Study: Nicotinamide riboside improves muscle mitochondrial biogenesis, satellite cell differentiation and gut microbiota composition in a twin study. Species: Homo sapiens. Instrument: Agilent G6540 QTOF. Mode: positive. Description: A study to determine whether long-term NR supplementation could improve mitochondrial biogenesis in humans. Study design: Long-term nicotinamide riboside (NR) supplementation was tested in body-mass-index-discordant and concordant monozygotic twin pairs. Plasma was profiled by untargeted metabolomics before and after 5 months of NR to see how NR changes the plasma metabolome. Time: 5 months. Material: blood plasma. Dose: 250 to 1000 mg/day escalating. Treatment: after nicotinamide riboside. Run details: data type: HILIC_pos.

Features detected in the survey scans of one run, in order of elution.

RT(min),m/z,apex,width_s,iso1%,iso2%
6.32,184.145,2.4e3,7,-,-
6.32,151.047,1.8e3,3,-,-
6.32,609.194,5.6e2,3,-,-
6.32,353.073,5.2e2,4,-,-
6.32,494.011,4.6e2,5,-,-
6.32,432.120,4.4e2,4,-,-
6.33,212.145,8.4e2,11,-,-
6.34,309.986,7.9e2,4,-,-
6.35,382.378,1.0e3,5,-,-
6.35,196.145,5.1e2,13,-,-
6.36,190.119,2.2e3,2,-,-
6.36,227.176,9.4e2,22,-,-
6.36,451.049,7.1e2,4,-,-
6.36,239.149,5.7e2,16,-,-
6.36,199.130,5.3e2,13,-,-
6.36,181.133,3.9e2,4,-,-
6.37,493.085,5.8e2,10,-,-
6.37,390.981,5.6e2,3,-,-
6.37,243.289,4.9e2,6,-,-
6.37,395.359,4.8e2,5,-,-
6.37,170.128,4.5e2,9,-,-
6.37,708.505,4.0e2,4,-,-
6.38,248.113,8.4e2,2,-,-
6.38,111.056,4.5e2,7,-,-
6.38,492.080,4.5e2,5,-,-
6.39,280.092,1.2e3,2,-,-
6.39,146.081,7.4e2,6,-,-
6.39,436.341,5.9e2,4,-,-
6.40,310.311,1.8e3,20,-,-
6.40,736.988,8.1e2,2,-,-
6.40,124.999,6.4e2,2,-,-
6.40,149.023,5.7e2,8,-,-
6.40,179.127,4.2e2,4,-,-
6.41,222.112,1.1e3,10,-,-
6.41,74.024,6.8e2,2,-,-
6.41,877.993,6.1e2,2,-,-
6.41,1428.001,4.2e2,12,-,-
6.41,644.495,4.0e2,21,-,-
6.41,385.347,3.9e2,13,-,-
6.42,1060.010,2.4e3,10,-,-
6.42,1407.023,1.3e3,9,-,-
6.42,116.034,1.1e3,2,-,-
6.42,487.946,1.0e3,6,-,-
6.42,823.069,8.9e2,2,-,-
6.42,226.158,8.0e2,4,-,-
6.42,876.012,5.7e2,7,-,-
6.42,468.088,4.9e2,8,-,-
6.43,1384.036,2.3e3,6,70,40
6.43,1064.985,5.1e2,5,-,-
6.43,156.113,4.7e2,11,-,-
6.43,1394.523,4.7e2,3,-,-
6.43,1237.993,4.3e2,5,-,-
6.43,120.065,4.2e2,16,-,-
6.43,703.526,4.0e2,3,-,-
6.43,162.075,4.0e2,8,-,-
6.43,1410.998,3.9e2,4,97,-
6.45,1436.954,1.9e3,6,111,80
6.45,132.065,1.5e3,6,-,-
6.45,150.076,1.4e3,3,-,-
6.45,72.080,1.2e3,5,-,-
6.45,1405.014,8.8e2,9,-,-
6.45,1381.035,5.7e2,4,-,-
6.45,1221.521,4.1e2,6,-,-
6.45,1420.989,3.9e2,7,140,-
6.45,1248.987,3.8e2,5,-,-
6.46,1036.029,2.1e3,6,-,-
6.46,1061.015,2.1e3,9,-,-
6.46,1091.948,1.1e3,5,86,-
6.46,1382.035,1.1e3,5,-,-
6.46,227.172,8.3e2,6,-,-
6.46,1434.953,7.2e2,5,124,-
6.46,712.005,6.9e2,4,-,-
6.46,116.069,6.5e2,7,-,-
6.46,303.027,5.1e2,9,-,-
6.46,195.150,4.7e2,7,-,-
6.46,371.077,4.5e2,2,-,-
6.46,571.462,4.5e2,16,-,-
6.46,730.978,4.1e2,12,-,-
6.46,746.946,3.8e2,8,-,-
6.47,1383.033,2.1e3,5,-,-
6.47,1059.006,1.4e3,10,-,-
6.47,690.024,1.4e3,7,-,-
6.47,302.020,9.2e2,6,-,-
6.47,157.061,8.8e2,7,-,-
6.47,1035.027,7.6e2,7,-,-
6.47,786.957,6.7e2,9,-,-
6.47,247.092,5.8e2,4,-,-
6.47,1064.486,5.4e2,4,-,-
6.47,1233.014,4.1e2,5,84,-
6.47,887.510,4.1e2,7,-,-
6.47,358.370,4.1e2,6,-,-
6.47,876.514,4.0e2,2,-,-
6.48,1406.019,1.1e3,8,-,-
6.48,344.014,1.0e3,9,-,-
6.48,231.098,5.1e2,2,-,-
6.48,182.985,5.0e2,4,-,-
6.48,1048.517,4.0e2,5,-,-
6.49,384.347,1.1e3,30,-,-
6.49,1062.016,7.5e2,9,45,-
6.49,1408.021,7.5e2,6,-,-
